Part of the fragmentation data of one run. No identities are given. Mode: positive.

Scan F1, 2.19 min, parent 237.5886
127.0314[205]|128.0372[30]|129.0277[25]|131.0502[22]|147.0439[44]|
171.0203[22]|175.0389[201]|186.1047[255]|187.0398[82]|187.1100[27]|
203.0701[1000]|204.0742[151]|230.0953[387]|231.0966[86]

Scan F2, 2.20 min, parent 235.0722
85.0264[30]|127.0324[218]|129.0596[40]|171.0479[93]|175.0374[140]|
186.1060[283]|187.0383[97]|187.1081[37]|197.0474[31]|203.0694[1000]|
223.0914[30]|230.0399[33]|230.0971[454]|235.0741[132]

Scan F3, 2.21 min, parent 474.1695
126.0240[165]|127.0319[345]|175.0373[65]|177.0533[112]|185.0982[923]|
186.1035[244]|203.0697[257]|230.0945[67]|245.0807[76]|430.1150[61]|
430.1806[1000]|431.1808[165]|432.1832[35]|474.1696[998]

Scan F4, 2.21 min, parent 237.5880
127.0329[217]|128.0379[31]|129.0334[35]|175.0371[229]|177.0025[33]|
186.1055[308]|187.0387[109]|188.0396[33]|188.1017[37]|203.0692[1000]|
204.0742[241]|205.0745[44]|230.0949[616]|231.0960[124]

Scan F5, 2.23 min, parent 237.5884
91.0552[113]|127.0318[341]|128.0303[170]|147.0421[113]|175.0368[254]|
178.1510[93]|186.1076[196]|199.2190[135]|199.9145[77]|203.0316[96]|
203.0702[1000]|216.0281[87]|228.0768[77]|230.0940[624]

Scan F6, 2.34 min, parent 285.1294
86.0944[451]|204.0021[493]|206.0832[1000]|225.0415[493]|226.0444[451]|
229.0973[507]|234.9536[916]|243.0523[620]|258.0725[605]|267.0599[676]|
271.0441[859]|273.9214[620]|274.0694[465]|285.1275[831]

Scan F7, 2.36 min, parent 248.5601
85.0048[125]|100.8723[113]|117.0639[113]|133.0644[125]|151.0393[1000]|
184.9719[165]|187.0800[129]|203.0229[460]|217.0849[141]|221.0301[145]|
227.0345[121]|241.0321[109]|246.0360[121]|246.0537[113]

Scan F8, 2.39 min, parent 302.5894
98.9767[238]|105.0333[1000]|158.9963[227]|161.0281[147]|177.0051[340]|
201.0085[155]|219.0185[406]|224.1053[936]|237.0249[422]|259.0942[147]|
279.0394[495]|280.0693[211]|298.0742[398]|301.0718[155]

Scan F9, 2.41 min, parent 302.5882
105.0322[983]|177.0042[362]|200.0408[254]|224.1046[503]|237.0147[322]|
242.0797[260]|259.0996[288]|261.0257[412]|266.0902[260]|279.0350[667]|
280.0479[266]|283.0454[266]|298.0757[1000]|301.0677[525]

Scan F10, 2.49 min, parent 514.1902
87.9688[46]|129.0562[39]|191.0550[151]|206.0319[41]|206.0809[1000]|
207.0838[234]|218.1207[48]|243.1133[45]|317.0643[35]|368.1383[188]|
511.1811[51]|511.2162[144]|512.2009[59]|514.1902[89]

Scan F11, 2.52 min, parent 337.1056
147.1177[45]|175.0462[53]|177.0567[157]|213.1288[51]|221.0853[65]|
243.1245[48]|277.0418[53]|298.0170[54]|308.9190[50]|312.9253[93]|
314.8367[54]|315.1171[47]|334.0573[53]|337.1042[1000]

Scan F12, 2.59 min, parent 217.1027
93.0705[89]|95.0479[73]|116.0464[119]|121.0639[1000]|134.0568[805]|
135.0473[73]|135.0664[108]|138.0886[92]|147.0398[70]|152.0737[152]|
170.0402[214]|184.0872[100]|193.0565[168]|217.1029[363]

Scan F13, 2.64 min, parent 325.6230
97.9918[753]|131.0877[403]|171.1159[390]|189.9993[1000]|191.0704[461]|
211.0800[506]|243.0760[428]|246.0833[416]|264.0852[390]|271.0947[468]|
273.0883[617]|282.0983[734]|294.1010[409]|296.1069[448]

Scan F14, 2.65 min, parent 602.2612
121.0270[153]|175.0368[75]|200.1066[51]|218.1181[111]|223.0967[238]|
264.1198[93]|265.1314[59]|373.1708[50]|468.2890[44]|585.2517[87]|
599.1929[61]|599.2149[69]|600.2061[57]|602.2603[1000]

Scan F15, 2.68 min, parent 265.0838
85.0285[219]|102.0971[147]|107.0877[172]|123.0789[202]|158.9933[160]|
162.9963[202]|165.0114[139]|171.0154[134]|179.1431[168]|191.0259[130]|
216.9691[198]|243.0830[206]|255.1367[143]|265.0858[1000]

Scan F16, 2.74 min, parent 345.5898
105.0338[1000]|125.0525[134]|160.1273[150]|170.9966[150]|201.0105[150]|
219.0167[316]|224.0677[137]|224.1047[776]|237.0232[303]|261.0308[236]|
268.9974[172]|279.0374[633]|297.0269[141]|324.0957[141]

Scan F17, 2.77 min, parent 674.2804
121.0652[197]|138.0904[145]|147.0451[83]|167.0780[58]|185.0952[97]|
195.0798[212]|198.0666[70]|203.0513[71]|213.0911[704]|214.0950[219]|
215.1017[70]|357.1403[61]|375.1449[74]|674.2823[1000]

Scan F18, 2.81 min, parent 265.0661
124.9962[307]|131.0514[156]|143.0022[382]|147.0486[222]|161.0175[244]|
175.0375[667]|179.0286[207]|203.0250[259]|207.0645[1000]|221.0337[400]|
222.0456[422]|231.0519[178]|242.0627[337]|256.0584[252]

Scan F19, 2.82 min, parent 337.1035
95.0544[59]|123.0802[74]|145.0275[296]|147.0449[80]|176.8799[54]|
177.0525[691]|233.0696[68]|242.0742[62]|256.0605[63]|272.0599[62]|
274.0929[88]|312.9332[60]|321.1032[182]|337.1053[1000]

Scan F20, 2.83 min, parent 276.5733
124.9915[177]|143.0035[243]|147.0455[225]|158.9953[148]|161.0114[306]|
175.0390[675]|185.0146[188]|203.0218[374]|207.0642[1000]|213.0374[138]|
221.0349[229]|222.0444[153]|231.0471[140]|256.0613[528]

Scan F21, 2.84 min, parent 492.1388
119.0486[33]|147.0449[87]|175.0401[177]|207.0655[1000]|208.0685[89]|
229.0865[98]|247.0991[65]|351.1097[50]|359.0969[36]|369.1164[137]|
370.1179[47]|409.1097[362]|410.1149[45]|440.1193[54]

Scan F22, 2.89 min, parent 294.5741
175.0367[229]|177.0083[98]|191.0229[82]|203.0683[249]|219.0163[138]|
223.0444[79]|227.0687[136]|241.0571[90]|244.9951[83]|245.0806[718]|
275.0481[234]|284.0530[1000]|285.0576[164]|293.0590[734]

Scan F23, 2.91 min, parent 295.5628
85.0281[117]|98.9739[82]|175.0381[123]|177.0065[73]|187.0347[77]|
203.0685[217]|227.0676[113]|241.0554[168]|245.0802[479]|246.0845[165]|
275.0513[238]|284.0531[1000]|284.2559[93]|293.0599[870]

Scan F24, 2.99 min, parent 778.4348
195.0801[20]|195.1113[28]|207.0646[23]|212.1364[28]|237.1366[22]|
244.1098[33]|298.1636[23]|480.2444[26]|577.2823[24]|662.3900[19]|
690.3807[32]|761.4103[36]|762.4084[25]|778.4346[1000]

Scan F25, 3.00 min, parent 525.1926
201.0537[86]|216.0794[131]|233.0800[116]|245.0821[116]|259.0900[97]|
274.0717[321]|275.0900[200]|331.1112[80]|352.3015[93]|495.1859[82]|
522.1264[101]|523.1379[116]|523.2095[162]|525.1926[1000]

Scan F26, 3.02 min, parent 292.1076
157.0741[108]|185.0873[49]|191.0267[44]|203.0267[51]|221.0464[56]|
244.0676[51]|251.0703[130]|252.0701[58]|269.0680[64]|274.9175[38]|
277.1306[41]|280.0819[63]|290.0817[45]|292.1060[1000]

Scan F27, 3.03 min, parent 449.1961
85.0258[128]|135.0447[87]|145.0503[77]|195.1020[42]|229.0799[49]|
269.1039[44]|289.1107[44]|323.0490[49]|358.1554[44]|368.1579[104]|
368.6801[49]|369.1670[65]|439.1854[47]|449.1915[1000]

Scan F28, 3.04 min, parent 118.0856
100.1142[106]|118.0850[1000]

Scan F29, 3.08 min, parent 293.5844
105.0329[1000]|106.0359[235]|157.0190[210]|158.9963[120]|175.0290[316]|
176.0385[108]|217.0352[102]|219.0181[226]|224.1054[738]|225.1082[253]|
245.0786[230]|251.0679[244]|261.0337[208]|284.0551[144]

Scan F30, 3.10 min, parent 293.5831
98.9724[336]|105.0321[945]|177.0040[184]|193.0505[166]|223.0523[221]|
224.1056[1000]|225.1121[290]|243.0252[180]|245.0849[286]|251.0650[677]|
261.0265[300]|269.0801[198]|272.0902[258]|276.0805[171]

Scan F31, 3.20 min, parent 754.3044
166.0757[75]|179.1034[73]|183.0818[74]|195.0791[87]|213.0902[448]|
214.0958[107]|218.1151[353]|336.1435[83]|380.1705[835]|381.1729[142]|
592.2586[175]|593.2634[108]|692.2120[118]|754.3068[1000]

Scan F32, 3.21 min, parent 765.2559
409.2054[118]|439.2144[141]|457.2265[94]|483.2044[162]|501.2119[161]|
519.1833[92]|537.1791[126]|701.2153[1000]|702.2229[399]|703.2252[91]|
719.2258[152]|720.2296[85]|724.2266[96]|762.2838[110]

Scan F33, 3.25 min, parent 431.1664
134.9414[34]|149.0844[43]|153.0661[109]|162.1335[37]|168.0919[32]|
183.1127[1000]|184.1159[159]|201.0264[37]|229.0785[62]|335.1236[39]|
357.1298[38]|408.1241[45]|421.0823[62]|431.1678[124]

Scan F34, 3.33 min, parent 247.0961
127.0349[65]|128.0586[103]|141.0738[85]|175.0333[85]|176.0452[103]|
188.0740[95]|189.0391[63]|201.0582[101]|211.8729[113]|216.0718[68]|
224.0387[65]|229.0827[163]|234.0582[70]|247.0983[1000]

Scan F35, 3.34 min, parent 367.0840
121.0288[98]|187.0320[81]|203.0689[1000]|204.0778[140]|207.0671[79]|
237.0294[83]|243.0762[85]|245.0455[116]|245.0825[333]|256.1420[88]|
291.1047[83]|359.1836[83]|359.6577[123]|365.1421[112]

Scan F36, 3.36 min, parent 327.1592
83.0533[208]|145.0140[188]|211.0759[355]|232.0284[196]|239.0724[571]|
243.1137[167]|250.0325[245]|253.0865[249]|268.0515[437]|271.0999[371]|
285.1095[294]|297.1140[249]|314.1138[278]|327.1616[1000]

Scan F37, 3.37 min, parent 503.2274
159.0798[285]|161.0591[394]|175.0788[278]|185.0926[236]|201.1671[250]|
215.1082[306]|231.1396[225]|241.1224[275]|271.1133[187]|383.1819[387]|
441.2352[334]|459.2339[373]|487.2126[239]|503.2317[1000]

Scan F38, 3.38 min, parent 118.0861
97.9499[42]|102.0553[80]|118.0828[1000]

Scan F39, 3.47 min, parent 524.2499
120.0442[1000]|121.0469[122]|138.0555[218]|145.0483[60]|249.1569[50]|
265.0815[58]|273.1034[49]|275.0898[141]|282.0963[677]|283.0945[141]|
294.1104[79]|489.6726[52]|507.4938[94]|521.1860[71]

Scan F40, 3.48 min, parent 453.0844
147.0428[23]|175.0386[103]|176.0385[13]|187.0398[109]|203.0705[1000]|
204.0746[102]|209.0359[14]|245.0383[13]|245.0808[362]|246.0592[18]|
246.0833[45]|411.1626[12]|435.0738[14]|453.0805[33]

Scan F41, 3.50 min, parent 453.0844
175.0388[107]|187.0394[104]|203.0696[1000]|204.0739[109]|245.0805[429]|
246.0843[40]|259.0417[10]|273.0687[20]|288.0846[43]|450.1432[14]|
453.0787[34]

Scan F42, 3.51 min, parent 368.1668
81.0314[68]|127.0379[77]|205.0693[51]|229.0788[52]|248.0881[60]|
287.1383[61]|315.0875[57]|339.1346[57]|343.1526[49]|350.1616[73]|
359.1623[185]|359.6599[132]|361.1822[51]|368.1676[1000]

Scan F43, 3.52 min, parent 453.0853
175.0391[117]|176.0420[55]|187.0387[88]|203.0707[1000]|204.0743[58]|
245.0788[455]|246.0832[78]|273.0638[121]|288.0855[554]|289.0875[140]|
450.1385[80]|451.1070[68]|451.1712[57]|453.0895[59]

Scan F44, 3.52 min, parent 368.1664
121.1001[136]|171.1192[117]|189.0929[155]|229.0831[126]|231.1059[164]|
267.0397[117]|272.0595[164]|315.0842[281]|321.0752[167]|321.2127[120]|
327.1605[117]|359.1609[442]|366.1362[164]|368.1656[1000]

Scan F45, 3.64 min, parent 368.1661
97.0283[267]|145.0464[164]|203.0637[203]|245.0793[216]|247.1432[233]|
276.1291[556]|322.8881[164]|346.1728[250]|346.6693[246]|350.1521[194]|
359.1612[388]|360.1589[276]|366.1427[336]|368.1618[1000]

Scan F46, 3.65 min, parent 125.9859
78.9851[52]|84.9592[1000]|102.9475[57]|102.9707[132]|120.9808[49]

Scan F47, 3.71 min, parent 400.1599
134.0258[35]|134.0596[1000]|135.0608[156]|147.1157[35]|192.0753[50]|
229.0836[47]|231.1026[38]|244.1216[36]|274.9818[37]|296.1147[133]|
297.1208[81]|325.1392[35]|357.1158[35]|400.1581[185]

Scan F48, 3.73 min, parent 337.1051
145.1029[55]|166.0312[57]|182.9921[77]|219.0962[70]|228.0971[106]|
249.0107[55]|267.0359[63]|285.1170[170]|293.1396[70]|303.0794[64]|
312.9266[127]|317.1495[55]|335.1569[68]|337.1035[1000]

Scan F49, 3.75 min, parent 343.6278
93.0691[311]|98.9746[415]|116.9868[441]|153.0110[288]|163.0747[234]|
195.0161[247]|229.0992[689]|238.1031[264]|250.1055[649]|259.1092[1000]|
263.0931[679]|271.1157[375]|272.0992[519]|280.1234[475]

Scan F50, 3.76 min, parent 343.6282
98.9747[569]|116.9860[299]|145.1023[233]|162.9892[184]|215.0830[195]|
223.0908[213]|229.1004[606]|241.1067[342]|250.1036[503]|259.1099[1000]|
263.0869[250]|272.0987[281]|280.1192[333]|287.1226[207]

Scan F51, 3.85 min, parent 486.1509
133.1035[43]|159.0670[54]|203.0684[50]|220.1013[56]|227.0639[63]|
242.0771[396]|243.0851[50]|260.0897[46]|267.0625[1000]|268.0680[116]|
269.0716[48]|428.8537[47]|434.1192[44]|464.8719[49]

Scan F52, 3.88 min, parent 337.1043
109.0257[50]|110.9781[45]|128.0620[70]|128.0947[52]|163.1436[60]|
218.1248[49]|223.0780[50]|266.9518[47]|276.9031[79]|285.1125[107]|
293.0648[45]|312.9319[106]|314.9336[52]|337.1052[1000]

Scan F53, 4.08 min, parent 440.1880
85.0303[93]|127.0385[71]|142.9994[48]|205.1026[45]|216.0664[45]|
335.0815[45]|342.1667[49]|346.3874[52]|350.1620[69]|350.8829[48]|
352.1673[67]|393.0166[52]|410.1724[48]|440.1902[1000]

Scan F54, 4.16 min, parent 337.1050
161.1337[249]|163.1129[53]|219.1761[173]|223.0430[57]|234.1030[106]|
242.2501[57]|245.0586[53]|245.1030[51]|255.0802[49]|272.8827[51]|
294.9259[55]|317.9337[76]|319.1422[51]|337.1041[1000]

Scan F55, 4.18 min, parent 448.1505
109.0653[123]|158.9961[150]|171.9182[138]|189.0045[150]|215.1114[167]|
257.0657[114]|261.0281[276]|273.0667[235]|288.0872[255]|324.1306[147]|
333.1222[158]|375.1548[147]|396.1432[1000]|426.1624[352]

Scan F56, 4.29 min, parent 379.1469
98.9753[208]|116.9839[55]|158.9957[244]|161.0611[49]|177.0060[404]|
219.0173[54]|235.0986[49]|285.1233[86]|307.1190[421]|316.1248[535]|
325.1312[319]|338.1188[170]|347.1246[1000]|348.1270[110]

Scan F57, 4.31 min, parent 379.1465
98.9728[120]|116.9847[102]|134.9940[79]|145.0646[90]|158.9971[385]|
177.0074[572]|187.1494[76]|277.1784[82]|307.1191[418]|316.1240[473]|
325.1281[207]|338.1199[103]|347.1242[1000]|348.1254[120]

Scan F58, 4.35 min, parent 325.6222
159.0580[505]|168.0806[538]|186.0596[602]|211.0715[548]|227.0818[720]|
229.0479[441]|238.0896[742]|239.0684[688]|261.0970[473]|271.1026[839]|
285.1132[505]|291.0961[1000]|297.1076[452]|324.0818[602]

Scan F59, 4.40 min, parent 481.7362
119.0845[28]|247.1019[35]|252.0687[41]|296.1119[35]|377.2613[32]|
399.7173[28]|425.1837[37]|466.7376[55]|468.2388[53]|468.7402[31]|
472.6865[36]|472.7313[150]|473.2343[61]|481.7378[1000]

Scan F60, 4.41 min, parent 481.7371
229.0878[46]|242.0992[49]|250.1011[60]|251.0672[50]|288.0816[51]|
337.1208[45]|411.6879[51]|458.2332[52]|466.7273[94]|467.2284[74]|
472.6784[62]|472.7290[128]|473.2233[55]|481.7396[1000]

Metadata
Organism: Citrus sinensis
Acquired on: maXis 4G
Preparation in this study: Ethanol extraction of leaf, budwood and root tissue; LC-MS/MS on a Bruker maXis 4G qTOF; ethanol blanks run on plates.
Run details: extract: ethanol; setting: orchard grove; genotype: rootstock Swingle; strain: Valencia scion; disease rating: 3; material: Roots
Title: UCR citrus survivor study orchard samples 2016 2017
